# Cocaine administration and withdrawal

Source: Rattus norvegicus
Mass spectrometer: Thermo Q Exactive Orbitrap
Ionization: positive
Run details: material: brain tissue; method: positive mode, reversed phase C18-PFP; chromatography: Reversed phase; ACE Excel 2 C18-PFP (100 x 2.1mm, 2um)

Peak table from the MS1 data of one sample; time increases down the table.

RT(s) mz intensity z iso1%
144 303.2 2.4e4 - -
145 129.2 2.5e4 - -
145 248.1 2.5e4 - -
146 454.9 1.1e5 - -
146 544.8 2.5e4 - -
146 195.1 6.4e4 - -
146 316.5 4.9e4 - -
146 182.1 2.5e4 - -
146 315.3 2.4e4 - -
147 575.7 1.0e5 - -
147 262.1 9.5e4 1 26
147 572.8 3.1e4 1 44
147 789.6 2.8e4 - -
147 267.1 7.6e4 - -
147 757.8 6.0e4 - -
147 947.1 4.0e4 - -
147 451.7 3.1e4 - -
147 356.2 2.8e4 - -
147 429.9 2.8e4 1 36
147 976.3 2.6e4 - -
147 813.0 1.2e5 - -
147 631.9 1.0e5 - -
147 813.8 1.0e5 - -
147 610.3 6.1e4 - -
147 305.2 4.7e4 - -
147 650.6 3.5e4 - -
147 370.2 3.4e4 - -
147 389.1 3.3e4 - -
147 669.7 3.3e4 1 48
147 216.1 3.1e4 - -
147 607.7 2.9e4 - -
147 175.1 2.4e4 - -
148 651.1 5.7e4 - -
148 283.2 4.4e4 - -
148 608.2 4.3e4 - -
148 493.2 4.1e4 - -
148 486.9 3.9e4 1 45
148 436.2 3.5e4 1 38
148 340.0 3.4e4 1 29
148 477.2 1.2e5 1 16
